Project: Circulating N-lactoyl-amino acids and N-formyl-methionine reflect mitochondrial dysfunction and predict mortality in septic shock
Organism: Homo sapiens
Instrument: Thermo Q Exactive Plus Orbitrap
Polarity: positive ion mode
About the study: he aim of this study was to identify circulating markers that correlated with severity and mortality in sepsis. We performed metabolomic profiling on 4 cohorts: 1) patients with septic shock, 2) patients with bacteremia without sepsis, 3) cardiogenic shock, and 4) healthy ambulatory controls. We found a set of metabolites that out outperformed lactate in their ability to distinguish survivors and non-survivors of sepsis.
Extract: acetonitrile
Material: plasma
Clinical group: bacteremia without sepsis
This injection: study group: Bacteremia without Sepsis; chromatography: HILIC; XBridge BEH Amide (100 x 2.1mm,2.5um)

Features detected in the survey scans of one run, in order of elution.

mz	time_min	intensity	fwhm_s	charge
354.009	6.22	2.5e5	8	-
186.911	6.22	2.3e5	11	-
123.003	6.22	2.2e5	7	-
272.957	6.22	1.5e5	9	-
360.946	6.22	1.5e5	6	-
599.015	6.24	1.5e6	9	-
621.473	6.24	1.2e6	10	-
660.964	6.24	1.1e6	11	-
638.012	6.24	1.1e6	8	2
960.964	6.24	1.1e6	9	-
802.018	6.24	1.1e6	7	-
896.002	6.24	9.6e5	8	2
937.004	6.24	9.5e5	7	-
826.482	6.24	8.9e5	8	-
75.444	6.24	8.9e5	5	-
715.457	6.24	8.7e5	16	2
540.973	6.24	8.2e5	11	-
622.976	6.24	8.1e5	9	-
908.483	6.24	8.0e5	8	-
884.021	6.24	7.6e5	8	-
551.451	6.24	7.4e5	28	2
268.975	6.24	7.2e5	33	-
720.516	6.24	6.6e5	8	-
433.035	6.24	6.4e5	10	-
797.459	6.24	6.4e5	10	-
78.107	6.24	6.3e5	10	-
989.986	6.24	5.5e5	8	-
902.922	6.24	5.5e5	20	-
469.448	6.24	5.4e5	9	-
845.024	6.24	4.9e5	8	-
679.516	6.24	4.7e5	8	-
978.004	6.24	4.6e5	8	-
943.924	6.24	4.5e5	10	-
949.484	6.24	4.1e5	11	2
524.953	6.24	3.0e5	18	-
990.487	6.24	3.0e5	8	-
145.988	6.24	1.9e5	10	-
75.556	6.24	1.6e5	6	-
767.938	6.25	1.5e6	20	-
668.893	6.25	1.3e6	5	-
704.953	6.25	1.3e6	11	1
510.449	6.25	1.2e6	9	-
674.456	6.25	1.1e6	17	-
750.897	6.25	1.0e6	6	-
738.917	6.25	1.0e6	7	-
518.966	6.25	9.2e5	29	-
104.956	6.25	8.3e5	11	-
727.938	6.25	6.9e5	10	-
686.436	6.25	6.5e5	13	-
646.912	6.25	6.2e5	18	-
768.439	6.25	6.2e5	21	-
728.914	6.25	6.1e5	5	-
850.443	6.25	6.1e5	11	-
820.920	6.25	6.0e5	20	-
602.922	6.25	5.8e5	10	-
292.943	6.25	4.7e5	34	-
727.438	6.25	4.2e5	16	-
212.972	6.25	3.5e5	13	-
973.447	6.25	3.5e5	10	-
862.420	6.25	3.1e5	9	-
766.928	6.25	2.0e5	8	-
71.658	6.25	1.8e5	13	-
492.907	6.27	1.2e6	3	-
586.891	6.27	1.2e6	3	-
504.888	6.27	1.1e6	5	-
438.916	6.27	1.0e6	5	-
460.924	6.27	7.7e5	5	-
265.112	6.27	7.6e5	7	-
520.919	6.27	7.3e5	20	-
356.913	6.27	7.1e5	6	-
294.938	6.27	6.1e5	24	-
624.930	6.27	4.9e5	24	-
378.921	6.27	4.5e5	3	-
542.928	6.27	4.5e5	3	-
482.905	6.27	4.5e5	5	-
564.909	6.27	4.2e5	20	-
400.903	6.27	3.6e5	6	-
706.933	6.27	3.0e5	21	-
281.107	6.29	1.3e6	5	-
140.068	6.29	1.2e6	5	-
263.112	6.29	8.8e5	3	-
225.034	6.29	7.4e5	3	-
146.118	6.29	7.0e5	9	-
402.882	6.29	4.1e5	6	-
285.056	6.29	3.5e5	5	-
208.939	6.29	2.8e5	6	-
370.999	6.29	2.8e5	5	-
144.048	6.29	2.7e5	5	-
122.071	6.29	2.7e5	6	-
78.956	6.29	2.0e5	5	-
464.996	6.31	1.1e6	7	1
244.079	6.31	8.8e5	5	-
463.016	6.31	8.7e5	5	1
171.090	6.31	8.4e5	14	-
360.150	6.31	6.6e5	8	-
173.129	6.31	5.0e5	5	-
151.048	6.31	4.8e5	8	-
343.124	6.31	4.7e5	5	-
325.113	6.31	3.6e5	6	-
152.032	6.31	3.2e5	10	-
163.060	6.31	3.2e5	5	-
503.009	6.31	3.2e5	3	1
539.094	6.31	3.2e5	3	-
548.978	6.31	3.1e5	7	-
568.980	6.31	2.6e5	5	-
239.137	6.31	2.2e5	6	-
570.959	6.31	2.1e5	3	-
109.060	6.31	1.9e5	21	-
387.087	6.31	1.8e5	5	-
592.941	6.31	1.6e5	8	-
487.979	6.31	1.6e5	7	-
568.163	6.31	1.6e5	7	-
143.118	6.31	1.5e5	6	-
85.028	6.31	1.4e5	6	-
81.045	6.31	1.4e5	57	-
179.056	6.31	1.0e5	8	-
98.060	6.31	8.4e4	11	-
127.039	6.31	7.5e4	8	-
214.090	6.31	7.0e4	23	-
199.082	6.31	5.9e4	8	-
552.190	6.33	1.5e6	6	1
695.073	6.33	1.2e6	5	1
443.013	6.33	1.2e6	6	1
217.155	6.33	1.1e6	6	1
155.043	6.33	1.1e6	6	-
717.055	6.33	7.9e5	5	1
441.034	6.33	5.4e5	6	1
126.103	6.33	4.6e5	13	-
133.061	6.33	4.3e5	8	-
96.068	6.33	4.1e5	12	-
95.060	6.33	3.8e5	14	-
353.023	6.33	3.1e5	5	-
530.208	6.33	2.8e5	5	-
740.039	6.33	2.6e5	5	-
109.076	6.33	2.4e5	23	-
78.765	6.33	1.9e5	5	-
288.119	6.33	1.8e5	6	-
148.061	6.33	1.6e5	7	-
97.076	6.33	1.5e5	15	-
97.028	6.33	1.4e5	6	-
324.150	6.33	1.4e5	6	-
145.050	6.33	1.2e5	6	-
219.097	6.33	1.2e5	5	-
289.071	6.33	1.2e5	6	-
203.103	6.33	1.2e5	7	-
259.061	6.33	1.0e5	5	-
166.086	6.33	1.0e5	6	-
367.991	6.33	9.5e4	7	-
346.009	6.35	3.0e5	6	-
113.071	6.35	2.9e5	8	-
165.051	6.35	2.7e5	8	-
189.087	6.35	2.2e5	5	-
187.071	6.35	2.0e5	5	-
263.056	6.35	1.8e5	5	-
86.060	6.35	1.3e5	14	-
261.077	6.35	1.2e5	7	-
115.087	6.35	7.5e4	23	-
202.069	6.35	7.0e4	7	-
209.073	6.35	6.4e4	8	-
190.119	6.35	6.3e4	12	-
125.090	6.35	5.7e4	23	-
258.110	6.35	5.7e4	5	-
376.142	6.37	9.0e5	5	-
214.059	6.37	4.1e5	6	-
157.074	6.37	3.5e5	14	-
185.032	6.37	1.6e5	7	-
379.150	6.37	1.3e5	4	-
82.052	6.37	1.3e5	13	-
367.121	6.37	1.2e5	12	-
93.045	6.37	1.1e5	14	-
288.087	6.37	9.5e4	13	-
278.124	6.37	8.9e4	6	-
249.119	6.37	8.8e4	7	-
170.104	6.37	8.2e4	8	-
212.100	6.37	8.1e4	7	-
163.116	6.37	6.9e4	23	-
457.161	6.37	6.7e4	11	-
170.118	6.37	6.0e4	18	-
170.099	6.39	3.1e5	18	-
83.060	6.39	3.1e5	61	-
359.124	6.39	2.8e5	13	-
264.090	6.39	2.0e5	7	-
144.985	6.39	1.4e5	12	-
386.124	6.39	1.0e5	11	-
234.918	6.41	1.4e6	10	-
318.900	6.41	3.2e5	8	-
508.173	6.41	3.1e5	7	1
316.921	6.41	3.0e5	10	-
129.139	6.41	1.8e5	11	-
229.130	6.41	1.2e5	13	-
246.079	6.41	1.1e5	13	-
188.556	6.41	9.3e4	4	-
162.113	6.43	9.5e5	25	-
171.169	6.43	6.3e5	24	1
274.910	6.43	6.1e5	8	-
205.082	6.43	2.8e5	10	-
340.882	6.43	2.5e5	8	-
380.875	6.43	1.4e5	8	-
486.865	6.43	8.3e4	6	-
424.864	6.43	7.8e4	7	-
